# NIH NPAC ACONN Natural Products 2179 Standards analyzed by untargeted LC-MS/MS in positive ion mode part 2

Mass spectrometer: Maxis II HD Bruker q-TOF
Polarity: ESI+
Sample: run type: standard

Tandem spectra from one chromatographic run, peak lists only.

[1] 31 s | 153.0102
(78.9968,28); (79.0221,16); (97.0067,100); (101.0140,24); (104.9952,10); (108.9891,15); (109.0110,16); (110.0186,17); (118.0160,9); (122.9660,19); (123.0095,20); (140.9790,29); (141.0154,23); (141.9878,19)

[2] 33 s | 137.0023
(71.0059,5); (76.9969,9); (77.9873,20); (86.0029,33); (86.9920,68); (95.0090,100); (95.9979,80); (97.0050,26); (100.9401,10); (102.9533,10); (104.0140,38); (108.0103,5); (116.0023,16); (118.9419,7)

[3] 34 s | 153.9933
(70.9508,15); (78.9970,38); (79.0189,25); (81.0146,15); (90.9475,19); (95.0091,19); (97.0073,100); (110.0204,17); (116.9073,30); (124.0130,21); (140.9813,18); (141.0185,30); (141.9862,23); (150.9498,19)

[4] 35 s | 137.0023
(77.9848,19); (86.0011,20); (86.9929,82); (87.1165,4); (87.9954,15); (95.0089,92); (95.9990,100); (97.0043,32); (100.0069,6); (102.9544,5); (104.0140,42); (105.0153,5); (116.0061,16); (116.9084,6)

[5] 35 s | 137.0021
(74.0113,13); (76.9989,11); (77.9867,17); (86.0040,18); (86.9931,100); (87.9959,5); (95.0084,65); (95.9969,41); (97.0059,13); (97.9974,6); (100.0015,7); (104.0131,29); (116.0050,21); (125.0094,9)

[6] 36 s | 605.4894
(152.9477,48); (155.9342,15); (168.9628,9); (170.9569,100); (173.9456,11); (188.9666,25); (247.9359,16); (433.9385,7); (489.4822,11); (536.4881,12); (545.4886,89); (545.9896,31); (565.9640,12); (575.4887,13)

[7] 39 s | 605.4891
(137.9215,7); (152.9472,52); (155.9327,26); (170.9572,100); (173.9438,7); (188.9716,9); (246.9230,7); (247.9335,15); (321.9308,8); (536.4837,7); (545.4900,67); (545.9896,23); (565.9625,8); (575.4899,15)

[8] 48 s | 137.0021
(77.9873,24); (81.9846,6); (86.0013,32); (86.8747,5); (86.9927,100); (95.0089,48); (95.9981,64); (97.0163,10); (99.9970,5); (102.9497,7); (104.0127,60); (116.0058,15); (117.0058,6); (126.0123,6)

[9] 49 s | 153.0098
(78.9962,28); (97.0077,100); (101.0153,24); (104.9958,36); (106.9907,12); (109.0148,20); (110.0172,13); (123.0089,17); (127.0036,9); (132.0165,10); (138.9991,11); (140.9813,33); (141.0166,39); (141.9850,14)

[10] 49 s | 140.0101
(78.9973,65); (80.0245,13); (89.0018,13); (93.9670,8); (96.0071,8); (97.0082,100); (99.0033,49); (101.9931,14); (103.9519,9); (106.9885,11); (110.0104,11); (120.9841,10); (124.9628,15); (125.0012,18)

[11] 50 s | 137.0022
(71.0074,12); (77.0604,7); (77.9851,28); (86.0029,34); (86.9927,60); (87.9990,9); (95.0098,100); (95.9990,63); (104.0142,46); (116.0028,13); (116.1090,6); (117.9994,10); (118.9483,7); (125.0097,13)

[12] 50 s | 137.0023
(76.9981,14); (77.9869,16); (78.9799,6); (86.0034,21); (86.9916,47); (87.9294,5); (88.0009,5); (95.0093,100); (95.1197,8); (95.9987,42); (104.0127,43); (106.0072,7); (116.0045,23); (125.0078,5)

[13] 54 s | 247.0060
(125.0011,16); (140.9958,22); (143.0101,67); (143.9825,47); (153.8909,23); (159.0063,100); (160.0094,9); (168.9164,31); (168.9898,27); (171.9037,52); (185.0058,11); (186.9280,50); (187.0021,83); (189.9142,23)

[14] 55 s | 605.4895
(137.9219,8); (152.9468,26); (153.9399,5); (155.9336,15); (168.9618,6); (170.9574,100); (188.9720,13); (247.9325,8); (321.9264,6); (536.4841,11); (545.4874,55); (545.9877,15); (565.9739,8); (575.4905,11)

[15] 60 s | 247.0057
(90.9033,33); (124.9997,13); (140.9957,24); (143.0117,65); (143.9818,41); (153.8943,27); (159.0052,100); (160.0076,10); (168.9174,21); (168.9906,42); (171.9030,39); (186.9271,79); (187.0013,92); (204.9397,9)

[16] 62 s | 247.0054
(90.9019,16); (125.0009,13); (126.9252,12); (140.9936,17); (143.0128,54); (143.9842,39); (153.8941,21); (159.0066,94); (168.9183,19); (168.9911,32); (171.9057,30); (186.9284,79); (187.0019,100); (189.9157,17)

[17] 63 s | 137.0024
(73.9451,6); (76.9971,9); (77.9887,21); (86.0005,32); (86.9941,100); (87.9887,8); (95.0086,90); (95.9975,60); (104.0146,58); (105.0139,7); (107.0016,7); (116.0037,35); (116.9969,8); (125.0105,10)

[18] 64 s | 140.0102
(73.0044,31); (78.9969,82); (80.9916,17); (88.9926,34); (97.0055,89); (99.0037,100); (101.9935,32); (109.9787,17); (110.0050,17); (110.9851,20); (119.0130,17); (122.9840,39); (124.9646,71); (140.0091,16)

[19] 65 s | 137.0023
(76.9991,9); (85.8875,8); (86.0021,14); (86.9934,94); (87.9970,8); (95.0088,100); (95.9995,64); (97.0037,30); (99.0061,9); (102.9511,8); (104.0133,41); (107.0037,8); (116.0052,13); (125.0092,16)

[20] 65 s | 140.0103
(78.9709,10); (78.9973,34); (80.9909,11); (96.9730,15); (97.0071,100); (99.0051,59); (101.0052,13); (101.9948,13); (110.0094,18); (111.9953,14); (122.9672,10); (124.9668,27); (125.0021,9); (131.9954,9)

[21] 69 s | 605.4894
(152.9460,45); (153.9445,7); (155.9330,7); (170.9569,100); (188.9693,19); (245.9420,6); (247.9331,11); (321.9285,9); (489.4819,11); (545.4880,89); (545.9916,9); (565.9587,13); (566.4816,16); (575.4843,10)

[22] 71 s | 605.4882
(137.9230,12); (152.9477,65); (155.9344,26); (170.9579,100); (173.9477,11); (175.9865,10); (185.9512,11); (188.9670,23); (247.9307,22); (545.4877,73); (545.9857,21); (546.4876,11); (566.9855,11); (575.4930,26)

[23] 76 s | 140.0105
(78.9964,47); (79.0197,8); (81.0154,12); (83.9905,20); (88.9611,9); (88.9935,12); (97.0070,100); (99.0006,64); (117.0135,13); (119.0131,18); (122.0180,15); (124.9640,62); (125.9733,19)

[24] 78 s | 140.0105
(78.9593,18); (78.9966,98); (96.9687,8); (97.0057,100); (99.0030,44); (104.9952,4); (107.9263,12); (107.9589,9); (108.9578,6); (108.9982,9); (110.0079,28); (124.9651,11); (125.0020,9); (125.9753,19)

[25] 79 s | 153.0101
(78.9948,30); (92.0058,16); (97.0078,100); (98.0219,15); (99.0121,12); (101.0170,23); (106.9743,14); (110.0189,29); (118.0175,34); (123.0060,19); (140.9803,39); (141.0167,41); (141.9883,28); (150.9619,15)

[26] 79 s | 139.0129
(78.9965,100); (79.0239,21); (88.9899,17); (97.0078,99); (99.0102,10); (104.0149,9); (109.0106,15); (119.0131,10); (120.9930,19); (122.9668,18); (123.9758,23); (124.9708,10); (125.9613,15); (136.0500,10)

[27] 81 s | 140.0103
(78.9955,13); (92.9961,17); (93.9609,21); (97.0079,100); (99.0031,42); (102.9968,15); (109.9909,10); (117.0126,10); (124.9647,76); (125.0025,10); (125.9577,11); (127.9361,11)

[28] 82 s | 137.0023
(76.9972,9); (77.9870,23); (78.0163,8); (79.0000,5); (86.0042,21); (86.9918,48); (95.0088,100); (95.9997,73); (96.9989,7); (104.0145,44); (106.0013,5); (116.0071,10); (117.9972,4); (125.0138,6)

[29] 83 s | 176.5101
(76.9973,7); (77.9863,3); (86.0030,27); (86.9932,9); (95.0088,100); (96.0023,12); (104.0142,42); (105.0148,3); (107.0010,6); (116.0060,29); (117.0053,3); (117.9998,4); (125.0111,13); (146.0084,11)

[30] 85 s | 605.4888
(137.9233,15); (150.9536,8); (152.9472,66); (155.9345,16); (170.9588,85); (188.9656,19); (536.4866,24); (545.4896,100); (545.9824,11); (565.9551,11); (566.4805,10); (575.4830,19); (575.9904,7); (576.4854,7)

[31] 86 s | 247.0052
(90.9021,9); (125.0024,25); (140.9975,19); (143.0117,53); (143.9837,29); (153.8949,21); (159.0064,100); (161.9924,7); (168.9184,28); (168.9911,41); (171.9039,44); (186.9280,49); (187.0015,53); (189.9140,13)

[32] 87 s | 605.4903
(137.9237,10); (150.9502,17); (152.9471,47); (155.9306,11); (168.9620,9); (170.9572,100); (188.9689,21); (247.9309,9); (265.9397,8); (545.4854,70); (545.9894,18); (565.9686,13); (575.4955,27); (576.0013,11)

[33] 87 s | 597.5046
(95.0097,11); (170.9589,11); (256.9701,11); (321.9352,10); (395.4803,6); (433.9505,7); (451.4964,6); (507.4872,9); (519.4891,16); (528.4966,100); (529.0056,22); (529.4832,8); (545.4802,16); (565.9791,9)

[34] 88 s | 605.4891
(152.9467,61); (155.9335,22); (168.9605,10); (170.9574,100); (173.9431,11); (188.9688,17); (247.9326,7); (321.9281,9); (536.4771,14); (545.4910,65); (545.9840,10); (546.4898,11); (565.9738,11); (575.4825,9)

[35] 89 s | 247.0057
(99.0041,8); (108.9160,11); (124.9994,17); (140.9976,17); (143.0123,45); (143.9843,21); (153.8936,35); (159.0069,100); (168.9190,21); (168.9923,28); (171.9046,42); (186.9276,57); (187.0020,64); (189.9156,11)

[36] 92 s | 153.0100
(78.9964,30); (97.0085,100); (101.0133,34); (104.9932,25); (110.0196,36); (118.0142,18); (122.9017,6); (122.9683,7); (123.0041,14); (124.9857,6); (140.9770,32); (141.0158,47); (141.9900,13); (142.9941,6)

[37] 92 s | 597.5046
(136.9759,15); (170.9621,8); (173.0002,11); (321.9227,7); (395.4862,8); (442.4794,8); (451.4963,12); (482.9839,6); (498.3282,8); (519.4855,13); (528.4996,100); (528.9955,14); (536.9763,6); (537.5110,17)

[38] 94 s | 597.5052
(152.9477,18); (170.9584,18); (172.9947,18); (188.9685,26); (247.9315,20); (321.9417,19); (451.4878,29); (498.5049,14); (519.4974,16); (519.7231,19); (528.4954,100); (528.9997,33); (537.5009,20); (565.9759,26)

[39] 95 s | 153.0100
(78.9960,37); (88.9789,15); (92.0093,24); (97.0082,100); (101.0114,25); (104.9943,39); (108.9889,19); (109.0118,12); (110.0187,27); (123.0040,22); (132.0130,28); (140.9806,52); (141.0173,21); (141.9860,14)

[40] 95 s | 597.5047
(75.0256,10); (154.9852,14); (172.9992,15); (187.0025,10); (249.0057,10); (498.5015,15); (507.5020,11); (519.4934,48); (528.5031,100); (529.0120,19); (529.4992,17); (536.4796,10); (537.5063,25); (565.9685,15)

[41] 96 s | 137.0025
(74.0132,6); (76.9883,5); (77.9883,12); (78.0127,8); (85.8639,5); (86.0024,35); (86.9926,73); (87.9316,11); (95.0083,100); (95.9788,8); (95.9976,53); (97.0071,12); (104.0155,28); (116.0057,9)

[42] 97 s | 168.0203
(83.9850,12); (87.0211,15); (92.9966,18); (100.0018,79); (101.0037,21); (101.9993,81); (102.9995,17); (105.0126,16); (108.0166,100); (109.0074,38); (110.0098,25); (134.9595,19); (138.0208,47); (138.9946,15)

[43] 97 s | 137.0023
(77.0001,8); (77.9881,22); (78.9840,8); (86.0045,29); (86.9925,83); (87.9967,10); (89.0203,6); (95.0093,100); (95.9983,66); (102.9522,8); (104.0143,25); (108.9884,7); (113.0230,8); (125.0112,10)

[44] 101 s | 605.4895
(137.9227,12); (152.9461,57); (153.9383,9); (155.9308,9); (168.9604,12); (170.9568,72); (245.9343,10); (453.9516,11); (536.4856,10); (545.4888,100); (545.9944,31); (546.4884,17); (565.9587,11); (575.4918,40)

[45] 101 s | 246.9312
(90.9021,26); (109.9770,12); (125.0005,29); (140.9964,23); (143.0121,69); (143.9835,46); (153.8932,36); (159.0077,100); (168.9167,31); (168.9933,24); (171.9052,69); (186.9289,66); (187.0022,73); (189.9172,27)

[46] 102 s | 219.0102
(97.0073,8); (99.0043,15); (108.0173,5); (122.9840,10); (140.9973,14); (143.9273,8); (143.9843,36); (147.0070,8); (152.0209,6); (158.9528,10); (159.0069,100); (163.9873,6); (201.0022,8); (219.0096,5)

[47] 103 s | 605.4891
(123.9927,7); (131.0064,6); (137.9259,9); (150.9525,10); (152.9456,28); (155.9328,19); (170.9573,100); (171.9591,7); (188.9674,15); (544.5009,7); (545.4910,62); (545.9913,20); (566.4803,6); (575.4940,18)

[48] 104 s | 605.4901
(137.9218,9); (152.9476,43); (155.9359,20); (168.9601,9); (170.9578,100); (173.9443,12); (188.9673,24); (536.4886,12); (545.4884,92); (545.9873,18); (546.4941,25); (565.9766,13); (566.4920,10); (575.4935,11)

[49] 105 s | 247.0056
(90.9024,29); (125.0023,48); (126.9261,6); (140.9950,16); (143.0114,36); (143.9836,67); (153.8943,25); (159.0062,100); (168.9194,30); (168.9918,41); (171.9046,57); (186.9291,86); (187.0020,57); (189.9148,25)

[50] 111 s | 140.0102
(80.9913,12); (88.0029,15); (88.9865,13); (96.9822,15); (97.0056,100); (99.0028,63); (106.9677,11); (110.0077,12); (117.0058,12); (118.9884,9); (120.9894,9); (124.9626,68); (124.9954,15); (131.9933,10)

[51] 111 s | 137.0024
(77.9873,42); (78.9929,5); (86.0040,15); (86.9915,53); (88.0006,4); (95.0098,100); (95.9982,56); (104.0135,50); (105.0069,6); (108.9921,4); (116.0023,9); (118.9433,5); (125.0123,7); (134.9820,7)

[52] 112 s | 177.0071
(76.9970,5); (86.0033,33); (86.9970,15); (95.0089,100); (96.0057,28); (97.0057,7); (104.0148,37); (105.0136,12); (116.0060,19); (117.0039,21); (117.9984,6); (125.0136,7); (126.0101,9); (147.0064,7)

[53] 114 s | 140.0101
(78.9780,8); (78.9979,29); (80.9943,8); (88.9614,8); (88.9932,13); (97.0079,100); (98.0188,9); (99.0034,79); (108.9931,10); (110.9918,13); (122.9712,16); (124.9628,9); (127.9885,13); (128.9901,9)

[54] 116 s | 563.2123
(137.0596,19); (153.0526,10); (155.0716,12); (165.0570,6); (179.0731,7); (191.0696,6); (205.0865,11); (207.0653,23); (265.0974,7); (283.1166,100); (284.1230,8); (475.1618,10); (545.2042,7); (563.2156,55)

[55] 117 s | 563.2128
(137.0609,15); (155.0707,13); (179.0701,7); (191.0711,9); (205.0881,7); (207.0650,26); (247.0961,9); (263.0899,7); (265.1060,10); (281.1069,9); (283.1180,100); (284.1216,16); (545.2047,6); (563.2145,74)

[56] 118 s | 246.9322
(90.9023,26); (125.0030,20); (140.9972,18); (143.0134,30); (143.9835,51); (153.8963,30); (159.0074,100); (168.9172,40); (168.9923,16); (171.9050,83); (186.9284,89); (187.0019,71); (189.9137,19); (204.9439,14)

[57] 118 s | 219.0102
(120.9862,6); (122.9843,5); (125.9700,11); (138.9599,5); (140.9953,22); (141.9892,11); (143.9834,61); (153.9252,7); (155.9563,7); (157.0104,6); (158.9536,20); (159.0065,100); (159.1418,7); (168.9478,8)

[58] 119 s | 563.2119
(137.0589,16); (153.0556,9); (155.0691,12); (179.0728,22); (191.0673,23); (205.0902,10); (207.0663,35); (217.0851,9); (221.0773,13); (265.1053,17); (281.1007,14); (283.1176,100); (284.1161,10); (563.2161,96)

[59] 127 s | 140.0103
(78.9947,69); (80.9857,29); (92.9814,15); (95.9978,18); (97.0096,83); (98.0083,14); (99.0047,100); (105.9627,14); (107.9610,14); (119.0211,18); (122.9676,12); (124.9655,51); (124.9965,11); (125.9731,35)

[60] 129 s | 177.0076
(86.0036,38); (86.9944,26); (95.0091,100); (96.0059,35); (97.0052,9); (104.0140,43); (105.0134,11); (108.9950,9); (116.0065,28); (117.0031,11); (117.9999,11); (125.0124,10); (146.0075,14); (147.0081,10)

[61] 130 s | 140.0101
(70.9407,8); (78.9950,49); (79.0231,17); (97.0076,85); (99.0030,100); (101.9867,11); (109.9769,7); (110.0085,10); (118.9952,15); (119.0117,19); (122.9837,15); (123.9958,11); (124.9642,14); (125.9631,8)

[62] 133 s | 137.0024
(77.9857,17); (83.9022,4); (86.0023,39); (86.9934,93); (87.9276,6); (87.9911,9); (89.0909,4); (95.0096,90); (95.9979,100); (97.0045,15); (104.0136,53); (105.0035,6); (107.0017,8); (116.0039,6)

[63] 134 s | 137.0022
(74.9617,4); (76.9989,7); (77.9872,36); (86.0018,30); (86.9928,66); (87.9976,9); (95.0089,100); (95.9989,61); (97.0033,15); (102.9506,5); (104.0138,25); (107.0084,4); (116.0046,16); (118.9918,5)

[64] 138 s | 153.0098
(78.9966,24); (79.0212,11); (90.9802,21); (97.0075,100); (101.0159,21); (104.9601,9); (108.9888,9); (109.0077,20); (110.0223,20); (118.0206,12); (123.0097,26); (140.9797,10); (141.0178,21); (141.9912,9)

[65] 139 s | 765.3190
(134.0612,37); (155.0809,100); (162.0559,89); (174.0527,37); (202.0504,32); (219.0756,20); (226.1544,22); (437.1410,20); (472.2125,20); (529.2458,29); (586.2542,21); (747.3157,67); (748.3097,28); (765.3170,21)

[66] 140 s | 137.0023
(77.9862,30); (86.0012,14); (86.9921,53); (87.9287,8); (95.0101,100); (95.9993,62); (96.8587,5); (96.9996,6); (104.0133,33); (109.9879,9); (116.0064,17); (117.9995,4); (120.1452,7); (125.0109,9)

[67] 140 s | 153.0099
(74.9291,16); (78.9970,35); (79.0174,19); (88.9518,21); (88.9934,24); (97.0080,100); (101.0162,62); (104.9991,17); (108.9958,17); (109.0106,45); (123.0084,47); (140.9459,14); (140.9780,25); (141.0178,78)

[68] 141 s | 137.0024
(70.9775,11); (77.9869,26); (86.0037,54); (86.9923,64); (87.9956,10); (95.0084,100); (95.9995,96); (97.0058,16); (99.0008,12); (102.9506,10); (104.0144,52); (116.0054,32); (116.9956,11); (125.0091,17)

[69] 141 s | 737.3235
(127.0871,16); (134.0590,31); (146.0605,33); (155.0821,100); (162.0555,48); (174.0553,47); (219.0761,37); (311.1703,27); (472.2225,18); (501.2496,18); (546.2729,14); (719.3188,89); (720.3204,23); (737.3301,27)

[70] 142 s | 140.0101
(78.9953,79); (80.9922,11); (90.9885,12); (97.0076,82); (97.9926,20); (99.0029,100); (117.0130,8); (119.0151,17); (124.9660,71); (125.0010,13); (127.9657,33)

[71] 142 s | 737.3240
(127.0859,20); (134.0612,20); (155.0815,64); (162.0556,43); (174.0541,34); (219.0766,39); (226.1546,15); (274.0810,16); (311.1697,28); (446.2424,14); (472.2249,24); (719.3209,100); (720.3278,16); (737.3223,16)

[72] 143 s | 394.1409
(146.0600,41); (149.0613,36); (179.0025,37); (197.0154,94); (215.0217,100); (218.0883,44); (233.0277,33); (241.0991,28); (257.0186,59); (275.0213,56); (310.1213,30); (324.1124,66); (333.1245,77); (385.1407,69)

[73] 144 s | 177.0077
(86.0035,45); (86.9999,10); (95.0086,100); (96.0042,32); (97.0029,11); (104.0144,69); (105.0117,7); (108.9956,9); (116.0065,28); (117.0025,13); (118.0011,12); (125.0102,15); (126.0101,9); (147.0073,8)

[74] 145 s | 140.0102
(78.9947,9); (79.0214,8); (96.9742,13); (97.0085,100); (99.0040,57); (101.9944,9); (107.0142,8); (110.0078,9); (117.0128,11); (122.9704,16); (124.9680,14); (124.9993,12); (125.9772,11); (135.9633,8)

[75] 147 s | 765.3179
(70.0640,22); (139.0880,19); (155.0825,51); (162.0559,45); (201.0675,100); (219.0722,33); (264.1291,30); (270.1235,53); (298.1201,92); (310.1196,24); (338.1111,22); (355.1411,38); (397.2157,19); (426.2145,25)

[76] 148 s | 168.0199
(78.0129,24); (92.9920,15); (93.9859,12); (100.0004,89); (101.0073,26); (101.9973,93); (104.0135,19); (108.0164,100); (109.0071,50); (110.0103,23); (111.0047,23); (138.0194,32); (138.9923,29); (140.9948,17)

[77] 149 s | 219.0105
(97.0081,9); (99.0052,5); (116.0205,4); (122.9876,8); (134.9546,4); (140.9984,22); (142.9261,5); (143.9828,44); (145.9816,10); (158.9545,15); (159.0080,100); (176.1125,6); (201.0036,7); (219.0107,10)

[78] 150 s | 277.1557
(132.0801,12); (148.1129,13); (159.0928,20); (173.1082,47); (174.1161,46); (189.1386,100); (190.1222,16); (191.1192,21); (207.1498,17); (217.1339,27); (219.1118,17); (234.1358,13); (235.1449,13); (277.1573,21)

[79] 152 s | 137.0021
(77.9879,22); (85.9620,6); (86.0021,13); (86.9927,59); (88.0002,9); (95.0086,100); (95.9986,71); (97.0020,8); (104.0142,43); (107.9924,5); (108.0127,8); (109.8852,6); (116.0040,23); (116.9928,5)

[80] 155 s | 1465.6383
(155.0819,34); (159.0924,9); (162.0549,18); (219.0766,26); (226.1559,13); (254.1523,9); (311.1724,25); (424.1626,14); (472.2196,12); (497.2544,10); (715.3231,100); (716.3265,34); (733.3367,56); (734.3354,23)

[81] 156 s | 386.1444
(130.0656,100); (136.9725,6); (152.9451,12); (169.0293,7); (170.9558,12); (179.0750,9); (188.9689,15); (189.0576,8); (248.9679,18); (271.0724,6); (309.0766,6); (325.1259,51); (377.1401,36); (386.1428,13)

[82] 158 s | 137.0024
(77.9873,33); (78.9935,8); (80.0129,5); (85.9247,6); (86.0033,53); (86.9921,76); (87.9239,5); (87.9960,10); (95.0096,100); (95.9722,7); (95.9981,71); (97.0018,8); (104.0142,48); (116.0044,13)

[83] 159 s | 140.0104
(78.9982,14); (80.9863,45); (90.9885,19); (93.9769,16); (95.9617,14); (97.0062,55); (99.0029,100); (110.0066,24); (110.0418,14); (117.0161,21); (120.9876,16); (124.9678,39); (125.9714,21); (136.9685,19)

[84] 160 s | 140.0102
(73.9404,14); (78.9998,25); (79.9837,12); (80.9920,53); (88.9903,40); (91.9863,11); (97.0075,52); (99.0041,100); (108.9949,13); (110.0096,47); (118.0021,24); (119.0154,33); (124.9595,12); (125.0027,13)

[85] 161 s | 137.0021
(77.9874,33); (78.9875,5); (86.0022,30); (86.9924,63); (87.9288,6); (87.9896,5); (87.9998,6); (95.0081,80); (95.9974,100); (97.0021,14); (99.0064,5); (104.0154,26); (116.0073,13); (125.0144,8)

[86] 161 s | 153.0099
(78.9956,17); (88.9944,7); (97.0073,100); (101.0135,26); (104.9942,12); (108.9899,8); (109.0133,9); (110.0173,16); (110.9879,8); (118.0190,9); (120.9888,8); (124.0063,7); (140.9798,17); (141.0165,22)

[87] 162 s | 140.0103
(74.0065,24); (78.9958,22); (80.9942,41); (87.9466,17); (97.0075,78); (98.9834,17); (99.0026,56); (104.0073,23); (106.9693,35); (110.0074,17); (118.9935,21); (119.0144,15); (124.9423,17); (124.9638,100)

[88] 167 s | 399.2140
(123.0808,20); (139.0738,46); (149.0614,26); (163.0758,29); (177.0897,25); (182.0793,18); (193.1206,50); (205.0872,62); (233.0829,18); (237.1114,27); (250.1102,25); (304.1539,100); (322.1672,46); (381.2056,43)

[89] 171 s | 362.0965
(130.9992,36); (189.0587,29); (191.0699,55); (217.0801,30); (219.1073,39); (229.0397,57); (239.0597,38); (261.0782,100); (270.0834,53); (293.0734,39); (314.0812,32); (323.0852,69); (337.0616,29); (339.0735,54)

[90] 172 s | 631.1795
(95.0453,8); (265.0561,7); (303.0819,14); (343.1133,14); (359.1079,9); (450.1281,8); (465.1490,9); (552.1953,10); (553.1669,21); (571.0793,7); (571.1282,9); (571.1798,100); (572.1802,19); (631.1807,96)

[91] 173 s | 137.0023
(77.9874,33); (86.0027,8); (86.9924,68); (87.9277,8); (87.9926,21); (95.0096,80); (95.9997,100); (97.0023,6); (99.0048,8); (100.9845,7); (104.0151,63); (109.9858,8); (116.0059,50); (125.0081,6)
